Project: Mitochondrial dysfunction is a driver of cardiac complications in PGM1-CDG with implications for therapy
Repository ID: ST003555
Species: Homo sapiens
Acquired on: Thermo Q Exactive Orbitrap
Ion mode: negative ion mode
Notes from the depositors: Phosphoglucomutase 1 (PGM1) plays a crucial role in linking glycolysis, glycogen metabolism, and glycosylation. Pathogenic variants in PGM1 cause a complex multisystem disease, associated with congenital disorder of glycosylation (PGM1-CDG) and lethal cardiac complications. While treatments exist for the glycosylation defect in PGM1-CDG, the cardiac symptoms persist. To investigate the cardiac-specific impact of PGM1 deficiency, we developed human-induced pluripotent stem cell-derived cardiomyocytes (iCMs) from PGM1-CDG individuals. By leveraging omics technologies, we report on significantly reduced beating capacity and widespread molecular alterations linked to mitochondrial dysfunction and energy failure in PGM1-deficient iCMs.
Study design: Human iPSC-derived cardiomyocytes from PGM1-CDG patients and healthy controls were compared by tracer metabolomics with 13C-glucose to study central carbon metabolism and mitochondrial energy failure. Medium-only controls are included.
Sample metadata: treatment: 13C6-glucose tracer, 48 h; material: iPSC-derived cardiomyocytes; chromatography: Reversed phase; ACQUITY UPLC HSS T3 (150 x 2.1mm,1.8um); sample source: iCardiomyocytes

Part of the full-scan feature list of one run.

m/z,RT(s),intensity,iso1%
510.329,1434,5.2e5,-
541.422,1435,5.2e5,43
229.144,1435,4.6e5,-
240.160,1436,1.3e7,13
123.082,1436,1.5e6,-
300.181,1437,1.4e7,16
222.150,1437,2.8e6,13
286.165,1437,1.9e6,15
370.259,1437,8.9e5,21
467.313,1437,1.2e6,-
182.119,1438,1.0e6,-
243.171,1438,6.6e5,-
276.137,1438,4.6e5,-
215.129,1438,3.2e6,11
370.186,1439,8.1e5,-
224.093,1439,6.5e5,-
272.150,1439,6.3e5,-
242.133,1440,1.0e6,-
242.176,1441,8.1e6,15
282.171,1441,2.6e6,16
483.308,1441,2.0e6,36
357.238,1441,6.1e5,-
244.144,1441,1.3e6,15
198.150,1442,1.2e6,-
243.137,1442,7.1e5,-
254.176,1442,5.5e5,-
324.142,1443,3.1e6,17
452.214,1443,2.3e6,16
485.323,1443,8.2e5,-
485.287,1443,3.7e6,25
342.064,1443,2.2e6,12
170.155,1444,6.5e6,13
250.181,1444,6.4e5,-
253.192,1445,3.8e6,14
98.061,1446,4.9e5,-
366.262,1446,1.0e6,-
283.103,1447,1.3e6,-
208.134,1448,3.1e6,13
142.020,1448,1.2e6,-
242.134,1448,9.1e5,-
297.218,1448,5.1e5,-
443.385,1448,4.9e5,-
294.170,1448,3.9e6,16
223.020,1449,2.0e6,-
526.166,1449,1.1e6,24
223.095,1449,1.0e6,-
113.022,1449,5.5e5,-
274.202,1449,3.8e6,16
223.145,1449,3.1e6,14
251.132,1449,1.2e6,-
208.098,1449,9.7e5,-
494.334,1449,6.9e5,-
255.072,1449,6.7e5,-
142.124,1450,2.2e6,8
271.085,1450,1.1e6,-
344.207,1450,7.3e5,-
328.212,1450,2.3e6,18
268.191,1450,2.2e6,19
241.156,1450,7.0e5,-
270.207,1451,1.4e6,14
385.306,1452,2.8e6,25
330.228,1452,2.1e6,16
270.087,1452,1.6e6,-
337.285,1452,9.5e5,-
209.067,1452,2.8e6,-
242.146,1452,7.9e5,-
269.088,1453,1.6e7,-
73.030,1453,1.4e7,-
298.202,1453,5.6e6,-
358.222,1453,8.6e5,-
270.091,1454,1.4e6,-
397.307,1454,8.1e5,-
302.197,1455,2.2e6,17
226.135,1455,1.9e6,-
299.205,1455,9.7e5,-
511.412,1455,5.3e5,-
270.171,1456,5.5e6,13
226.137,1456,3.5e6,-
491.274,1456,8.2e5,-
116.929,1457,1.1e7,-
100.934,1457,9.2e6,-
469.328,1457,2.3e6,26
297.181,1457,1.4e6,-
441.333,1457,7.6e5,-
418.262,1457,5.4e5,-
308.147,1457,1.6e7,15
126.129,1457,1.7e6,-
497.359,1457,1.3e6,-
294.132,1457,1.0e6,-
438.216,1457,1.0e6,-
436.318,1457,6.0e5,-
401.265,1457,5.2e5,-
98.939,1457,5.0e5,-
439.317,1458,6.3e5,-
450.235,1458,5.9e5,-
469.292,1458,4.7e6,24
525.355,1458,2.3e6,-
385.270,1458,2.0e6,26
101.934,1458,1.2e6,-
654.506,1458,5.7e5,-
436.219,1459,1.5e7,15
227.142,1459,5.0e6,-
131.944,1459,2.5e6,-
566.454,1459,8.8e5,-
586.335,1459,5.6e5,-
264.118,1459,5.4e5,-
724.412,1460,3.8e6,51
126.129,1460,2.7e6,-
326.069,1460,2.4e6,-
495.344,1460,1.3e6,-
229.152,1460,1.2e6,-
380.077,1460,6.9e5,-
129.111,1460,5.8e5,-
182.155,1460,3.9e6,14
322.132,1460,1.4e6,22
77.674,1460,6.1e5,-
227.154,1461,1.1e6,-
439.281,1461,5.8e5,-
225.157,1461,5.6e5,-
128.108,1462,7.1e6,-
262.121,1462,1.2e6,-
284.150,1462,9.8e5,-
493.328,1462,9.4e5,-
468.316,1462,7.2e5,-
524.371,1462,5.9e5,-
557.283,1462,5.7e5,-
227.138,1462,5.1e5,-
429.260,1462,4.8e5,-
226.139,1462,9.3e6,-
116.921,1462,4.7e6,-
87.009,1462,2.6e6,-
324.121,1462,1.6e6,-
128.950,1462,1.1e6,-
521.323,1462,9.0e5,-
284.103,1462,6.0e5,-
481.292,1462,4.8e5,-
228.149,1463,7.2e6,-
141.092,1463,4.8e6,-
240.160,1464,8.9e6,-
226.152,1464,7.1e6,-
210.154,1464,1.8e6,-
541.349,1464,1.0e6,-
358.095,1464,5.7e5,-
973.540,1464,5.7e5,-
467.313,1464,2.4e6,-
211.147,1465,1.5e6,-
226.109,1465,1.1e6,-
246.126,1465,7.8e5,-
421.307,1465,6.1e5,-
141.017,1465,1.1e7,-
210.145,1465,3.3e6,-
225.684,1465,7.1e5,-
226.608,1465,5.6e5,-
128.108,1466,6.1e6,-
258.171,1466,1.6e6,16
226.166,1466,5.7e5,-
346.103,1466,5.4e5,-
513.318,1466,4.6e5,-
132.923,1466,4.7e6,-
226.175,1466,6.0e5,-
450.297,1466,4.9e5,-
116.929,1467,1.2e7,-
258.134,1467,5.0e6,14
437.223,1467,1.7e6,-
124.040,1468,8.3e5,-
509.323,1468,5.6e5,-
226.055,1469,9.9e5,-
468.308,1469,6.8e5,-
386.254,1469,5.8e5,-
226.126,1469,5.1e5,-
590.381,1469,4.7e5,-
210.157,1469,1.4e6,-
226.140,1471,4.8e6,-
336.142,1471,5.1e5,-
212.156,1472,3.5e6,-
210.155,1472,2.9e6,-
286.165,1472,1.4e6,-
351.264,1472,4.8e5,-
292.152,1472,1.0e6,-
390.150,1473,1.1e6,-
252.124,1473,6.0e5,-
200.129,1473,3.7e6,13
685.200,1473,5.2e5,-
301.176,1473,4.7e5,-
210.158,1474,7.9e5,-
132.943,1474,7.4e5,-
338.269,1474,6.6e5,-
497.323,1474,5.7e5,-
210.159,1475,5.4e5,-
313.213,1476,1.2e6,-
539.334,1478,8.3e5,-
212.165,1480,4.1e6,14
574.387,1480,1.1e6,44
526.358,1480,6.8e5,-
481.328,1480,5.2e5,-
124.040,1480,5.0e5,-
251.176,1481,1.7e6,19
347.233,1481,1.1e6,19
471.308,1481,8.6e5,25
142.124,1481,5.4e6,10
